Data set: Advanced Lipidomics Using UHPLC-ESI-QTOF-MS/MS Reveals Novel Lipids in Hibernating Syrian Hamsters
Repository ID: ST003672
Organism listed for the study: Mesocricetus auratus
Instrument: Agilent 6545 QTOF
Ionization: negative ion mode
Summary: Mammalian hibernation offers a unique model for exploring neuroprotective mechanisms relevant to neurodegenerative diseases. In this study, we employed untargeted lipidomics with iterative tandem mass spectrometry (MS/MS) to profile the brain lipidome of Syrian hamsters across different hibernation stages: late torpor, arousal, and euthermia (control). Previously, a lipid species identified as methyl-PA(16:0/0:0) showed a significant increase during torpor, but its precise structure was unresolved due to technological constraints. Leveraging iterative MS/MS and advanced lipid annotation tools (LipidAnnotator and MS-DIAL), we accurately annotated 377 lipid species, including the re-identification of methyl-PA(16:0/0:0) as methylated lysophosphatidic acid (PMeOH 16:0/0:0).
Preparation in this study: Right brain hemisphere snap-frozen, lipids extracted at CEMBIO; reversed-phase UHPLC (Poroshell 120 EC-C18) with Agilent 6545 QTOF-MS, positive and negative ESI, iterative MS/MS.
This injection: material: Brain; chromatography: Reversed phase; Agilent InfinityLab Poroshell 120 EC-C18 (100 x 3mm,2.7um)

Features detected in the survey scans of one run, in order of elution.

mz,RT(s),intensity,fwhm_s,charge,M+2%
1578.166,564,4.1e3,9,-,-
821.598,565,4.9e3,13,1,-
901.597,566,1.5e4,17,1,-
982.597,570,9.2e3,18,1,-
790.540,578,5.0e4,9,1,12
872.542,578,7.4e3,9,1,-
844.606,580,6.4e3,17,1,-
878.603,581,3.9e4,8,1,15
904.619,582,8.1e4,8,1,16
716.523,585,2.0e4,11,1,11
605.478,587,5.3e3,9,1,12
119.036,590,5.2e3,268,-,-
791.627,598,4.0e3,10,1,19
742.538,602,1.1e4,12,-,-
743.542,603,5.0e3,12,1,-
715.528,605,2.8e4,10,-,-
766.539,608,3.3e4,9,1,13
848.541,608,6.4e3,10,1,-
610.541,608,1.0e4,8,-,-
611.544,609,4.3e3,9,-,-
862.608,611,1.9e4,9,1,17
888.625,612,1.9e5,10,1,18
891.629,612,8.3e3,9,-,-
970.626,612,4.5e3,9,-,-
791.600,613,4.0e3,8,-,-
788.625,614,7.7e3,11,1,-
789.572,631,5.7e3,10,-,-
880.619,633,2.2e4,10,1,16
729.543,634,4.2e3,11,1,16
906.633,635,9.2e3,10,1,20
118.924,636,7.5e3,101,-,-
100.968,643,1.4e4,120,-,-
815.588,651,6.4e3,15,-,-
774.543,653,9.0e3,11,1,-
893.622,656,4.3e3,11,1,14
804.612,663,6.2e3,13,1,-
700.528,665,1.8e4,10,1,11
864.623,665,1.4e4,8,1,-
83.025,665,5.1e3,144,-,-
782.531,665,4.1e3,8,1,-
